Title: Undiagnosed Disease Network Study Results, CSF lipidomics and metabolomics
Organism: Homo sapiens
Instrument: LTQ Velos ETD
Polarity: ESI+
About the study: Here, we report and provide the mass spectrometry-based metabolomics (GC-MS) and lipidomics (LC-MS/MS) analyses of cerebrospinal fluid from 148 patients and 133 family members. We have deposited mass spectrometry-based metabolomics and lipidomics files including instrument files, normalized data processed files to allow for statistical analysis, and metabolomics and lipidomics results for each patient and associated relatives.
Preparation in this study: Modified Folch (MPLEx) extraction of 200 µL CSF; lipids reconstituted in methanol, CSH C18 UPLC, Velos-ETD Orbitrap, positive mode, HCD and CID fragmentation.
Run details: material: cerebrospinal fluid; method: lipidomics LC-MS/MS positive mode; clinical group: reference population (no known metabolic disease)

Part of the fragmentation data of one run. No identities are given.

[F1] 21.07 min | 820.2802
strong (>30%): 237.080
medium (5-30%): 311.099 251.096 239.077 238.081 225.044 223.064 184.074
weak (<5%): 760.536 313.097 264.270 253.095 252.097 163.061

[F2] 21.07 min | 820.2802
strong (>30%): 757.210
medium (5-30%): 760.493 756.590 743.083 505.058 237.057
weak (<5%): 771.000 761.471 640.671 504.148 503.170 251.131 239.047 238.054

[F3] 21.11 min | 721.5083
strong (>30%): 704.671 703.772 689.663 686.133 685.283 677.302 661.450 531.163 499.457 493.554 361.285 186.186 185.199 184.166

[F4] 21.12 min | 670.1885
strong (>30%): 429.090 359.030 355.071 341.019 221.085
medium (5-30%): 400.986 299.063 285.011 281.052 267.000 239.096 225.044 207.033 149.045

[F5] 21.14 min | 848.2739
strong (>30%): 355.071 341.019 285.011 281.052
medium (5-30%): 429.091 359.030 299.062 267.000 225.044 223.064 149.045
weak (<5%): 415.037 371.102 221.085

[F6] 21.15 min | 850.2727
strong (>30%): 357.068 356.071 355.071 341.019 285.011 281.053
medium (5-30%): 359.030 343.017 342.020 299.062 287.008 267.000 223.065 149.045

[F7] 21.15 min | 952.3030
strong (>30%): 355.071 341.018 281.052
medium (5-30%): 554.315 429.094 415.036 359.032 299.061 285.011 267.000 225.043 223.065 221.084 149.045

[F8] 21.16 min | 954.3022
strong (>30%): 891.284 890.549 431.076 429.082 355.020
medium (5-30%): 889.609 834.739 653.195 447.168 445.092 430.186 357.159 356.136 341.028

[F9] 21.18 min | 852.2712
strong (>30%): 449.071 448.091 447.127 446.088 431.074 374.084 373.077 372.066 371.027 357.045 355.094
medium (5-30%): 792.408 445.077 375.065

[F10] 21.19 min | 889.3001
strong (>30%): 850.688 831.472 829.744 773.805 768.879 605.407 604.258 506.260
medium (5-30%): 853.867 852.798 729.434 603.383 580.071 507.451

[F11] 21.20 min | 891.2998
strong (>30%): 873.941 872.865 860.722 832.634 804.127 803.068 669.188 592.623 309.292
medium (5-30%): 809.838 707.559 670.046 660.985 550.325

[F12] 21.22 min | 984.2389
strong (>30%): 877.130
medium (5-30%): 967.067 951.276 949.109 876.171 861.279 845.312 834.688 787.181 771.206
weak (<5%): 968.022 966.089 949.870 933.326

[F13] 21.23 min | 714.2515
strong (>30%): 237.080
medium (5-30%): 459.106 445.106 385.110 371.085 355.084 311.088 207.079
weak (<5%): 682.352 607.142 533.118 429.143 223.078 221.062

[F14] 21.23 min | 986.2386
strong (>30%): 879.063
medium (5-30%): 969.288 968.646 967.564 951.297 935.096 880.421 877.912 876.862 835.667 788.871 773.209
weak (<5%): 900.529 836.623

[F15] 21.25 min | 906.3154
strong (>30%): 355.071 341.019 281.052
medium (5-30%): 729.927 415.039 359.030 299.063 285.011 267.000 225.044 223.065 221.085 149.045 147.066

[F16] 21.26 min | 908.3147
strong (>30%): 817.039 355.050
medium (5-30%): 815.629 579.075 505.074 504.102 503.046 431.054 429.129 357.016 356.041
weak (<5%): 578.130 447.052 430.200

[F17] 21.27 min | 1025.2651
strong (>30%): 1012.836 1009.057 1008.001 998.928 993.279 989.934 940.674 939.019 937.857 888.759
medium (5-30%): 966.705 965.633 796.852 774.335

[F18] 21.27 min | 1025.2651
strong (>30%): 1007.662 993.633 989.908 967.696 965.782 940.721 939.648 938.023 937.024 875.631 836.054 803.121 742.683
medium (5-30%): 1006.635

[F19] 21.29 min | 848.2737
strong (>30%): 355.071 341.019 285.011
medium (5-30%): 429.091 371.104 359.030 299.063 281.052 267.001 225.043 223.064 184.074 149.045 147.066

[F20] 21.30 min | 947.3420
strong (>30%): 935.263 889.519 886.695 861.729 768.632
medium (5-30%): 932.991 929.843 900.667 888.200 883.631 832.678 653.348 575.238 571.269

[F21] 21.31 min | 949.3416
strong (>30%): 933.390 932.686 931.698 889.207 844.689 771.149
medium (5-30%): 917.560 912.379 885.544 779.716 683.053 661.529 524.366 501.095

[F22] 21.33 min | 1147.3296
strong (>30%): 1113.329 1112.298
medium (5-30%): 1111.311 505.245 431.177 430.181 429.138 371.267 357.083 356.023 355.150 281.136 269.007 267.003

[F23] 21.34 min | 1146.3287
strong (>30%): 1111.176 429.054 355.145
medium (5-30%): 1109.809 577.203 503.138 445.161 371.237 341.081 281.069
weak (<5%): 1111.860 1095.065 325.084 266.989

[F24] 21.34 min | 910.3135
strong (>30%): 819.265 818.601 357.069
medium (5-30%): 817.555 581.126 579.172 507.088 506.189 505.164 447.257 359.169 358.139 356.075 355.034

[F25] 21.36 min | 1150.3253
strong (>30%): 1115.373 1114.590
medium (5-30%): 1112.845 1099.365 876.857 506.115 431.131 430.102 429.037 371.010 357.158 356.013 355.022 283.024

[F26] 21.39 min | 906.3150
strong (>30%): 355.071 341.019 281.052
medium (5-30%): 821.546 429.091 415.035 359.030 299.063 285.011 267.000 225.044 223.064 221.086 149.045

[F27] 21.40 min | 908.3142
strong (>30%): 817.194 355.057
medium (5-30%): 816.261 579.151 505.103 504.105 503.125 447.142 445.138 431.118 429.110 371.158 357.025 356.144

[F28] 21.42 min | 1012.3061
strong (>30%): 359.030 355.071 341.019 285.011 281.052 237.080
medium (5-30%): 429.090 299.062 267.000 225.044 223.064 221.085 207.033 149.045

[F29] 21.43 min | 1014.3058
strong (>30%): 359.029 357.069 356.070 355.071 342.018 341.019 285.011 281.052 266.999 237.080
medium (5-30%): 343.018 239.076 238.080 149.045

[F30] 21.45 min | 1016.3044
strong (>30%): 361.027 357.069 356.070 355.071 343.013 342.018 341.020 299.062 286.011 285.011 283.049 281.052 238.080 237.080
